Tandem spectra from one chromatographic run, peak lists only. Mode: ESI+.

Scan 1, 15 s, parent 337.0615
vs, over 60%:
337.061	279.057	204.024
s, 25 to 60%:
132.003	146.019	203.077	178.009
m, 5 to 25%:
175.046	233.051	261.046	138.053	221.052	189.061	160.034	235.066	217.056	247.066	164.031	182.042	103.985	221.086
w, up to 5%:
134.019

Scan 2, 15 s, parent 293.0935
vs, over 60%:
132.064
s, 25 to 60%:
160.058
m, 5 to 25%:
114.053	86.059	133.067	102.053	88.038
w, up to 5%:
74.059	161.061	104.069

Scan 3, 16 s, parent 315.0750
vs, over 60%:
315.075
m, 5 to 25%:
182.039	257.071
w, up to 5%:
239.061	154.009	183.043	258.071	124.035	132.063	256.063	156.024	138.050	137.103	211.064	160.058	225.078	181.093	271.083	166.069	135.002	136.042	156.931

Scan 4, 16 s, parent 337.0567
vs, over 60%:
337.056	279.052	204.021
s, 25 to 60%:
132.002	146.017	203.074	178.006
m, 5 to 25%:
233.046	175.042	138.051	261.041	217.053	221.046	103.982	182.039	317.053	205.026	235.062	289.057	231.053	134.015	221.084

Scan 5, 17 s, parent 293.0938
vs, over 60%:
132.064
s, 25 to 60%:
160.058
m, 5 to 25%:
114.053	86.059	102.053	88.038	133.067
w, up to 5%:
74.059	161.061	104.069

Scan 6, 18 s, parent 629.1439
vs, over 60%:
337.057
m, 5 to 25%:
315.076	160.059	338.061	293.094
w, up to 5%:
161.060	316.077	204.024	331.042	339.067	132.064	203.072	279.055

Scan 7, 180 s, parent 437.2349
vs, over 60%:
437.236
m, 5 to 25%:
251.124	139.008
w, up to 5%:
251.090	136.085	269.134	181.080	249.110	157.018	193.087	230.044	223.087

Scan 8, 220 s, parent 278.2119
vs, over 60%:
121.064	147.081
s, 25 to 60%:
173.095	159.081
m, 5 to 25%:
215.145	260.200	122.069	132.058	139.005	177.113	148.086	123.079	157.018
w, up to 5%:
130.999	150.067	81.072	117.073	119.007	158.077	251.001

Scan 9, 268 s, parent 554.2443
vs, over 60%:
554.247
m, 5 to 25%:
209.078	123.042	237.111	137.056	536.234	251.124	295.115	305.139	323.147	293.137	309.128	251.091	267.125	121.060	97.063	197.078	281.136	223.097	179.068	265.141	265.107

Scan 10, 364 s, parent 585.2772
vs, over 60%:
299.140
s, 25 to 60%:
123.041	197.080	209.078	237.111	267.119
m, 5 to 25%:
181.084	300.142	123.080	195.099	223.094	97.065	295.155	137.058	583.340	309.171	323.145	137.097	585.273	179.104	283.121	255.117

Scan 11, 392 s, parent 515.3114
vs, over 60%:
459.249
s, 25 to 60%:
104.107
m, 5 to 25%:
313.275	146.980	460.251	197.078	237.110	123.042	123.081	181.083	184.074	137.057	255.120	193.086	251.124	415.222	271.114
w, up to 5%:
209.078	309.170	179.067	165.053	277.145

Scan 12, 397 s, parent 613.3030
vs, over 60%:
313.155
m, 5 to 25%:
314.158	311.143	123.042	209.078	611.287	223.094	181.085	137.057	197.077
w, up to 5%:
195.100	341.157	237.109	123.081	315.160	613.305	329.162	295.148	295.117	267.121	139.006	323.145

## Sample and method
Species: Homo sapiens
Acquired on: maXis
Study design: Untargeted LC-MS/MS of human plasma extracted with methanol, a test dataset. Runs include blanks, standard mixes and two plasma samples (A and B) injected at 1x and 10x dilution.
Preparation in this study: Plasma extracted with methanol, resuspended in 50% methanol; RP-HPLC C18 column, LC-MS/MS on maXis.
Method: RP-HPLC C18, LC-MS/MS, maXis
Dose: 10x dilution
Extract: methanol, resuspended in 50% methanol
Material: plasma
Title: HE test - plasma - untargeted MS
Repository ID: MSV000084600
